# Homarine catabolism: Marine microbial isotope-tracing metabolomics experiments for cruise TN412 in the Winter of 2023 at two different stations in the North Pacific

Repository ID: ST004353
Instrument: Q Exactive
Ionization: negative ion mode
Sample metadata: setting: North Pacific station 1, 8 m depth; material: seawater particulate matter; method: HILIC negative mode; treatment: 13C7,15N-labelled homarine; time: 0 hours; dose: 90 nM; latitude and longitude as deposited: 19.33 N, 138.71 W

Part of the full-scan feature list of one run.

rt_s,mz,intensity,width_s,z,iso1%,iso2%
133,92.021,1.4e5,5,-,-,-
134,154.087,9.0e4,12,-,-,-
134,93.000,8.4e4,5,-,-,-
134,61.027,8.1e4,13,-,-,-
134,129.055,6.8e4,6,-,-,-
134,146.024,6.6e4,35,-,-,-
134,99.925,4.1e4,43,-,-,-
134,100.039,3.1e4,6,-,-,-
135,107.035,1.8e5,6,-,-,-
135,109.040,1.7e5,4,-,-,-
135,375.130,1.6e5,9,-,-,-
135,91.029,1.0e5,7,-,-,-
135,132.056,8.2e4,14,-,-,-
135,61.017,6.8e4,10,-,-,-
135,82.029,5.9e4,8,-,-,-
135,163.039,5.6e4,4,-,-,-
135,287.129,4.7e4,5,-,-,-
135,211.278,4.6e4,52,-,-,-
135,123.055,3.5e4,5,-,-,-
135,72.008,3.3e4,9,-,-,-
135,114.019,3.1e4,8,-,-,-
135,165.019,2.5e4,14,-,-,-
136,305.125,1.6e5,6,-,-,-
136,221.154,3.9e4,19,-,-,-
137,131.070,2.1e5,4,-,-,-
137,213.044,1.2e5,5,-,-,-
137,379.116,6.9e4,5,-,-,-
138,157.086,1.0e5,6,-,-,-
138,208.110,8.5e4,5,-,-,-
138,143.071,7.5e4,5,-,-,-
138,171.066,4.3e4,24,-,-,-
138,187.061,4.1e4,20,-,-,-
139,199.061,1.3e5,4,-,-,-
139,135.970,6.1e4,35,-,-,-
139,122.071,4.0e4,7,-,-,-
139,113.060,2.8e4,6,-,-,-
139,117.018,2.5e4,6,-,-,-
140,96.959,8.5e4,17,-,-,-
140,250.037,3.3e4,21,-,-,-
141,101.060,1.8e5,11,-,-,-
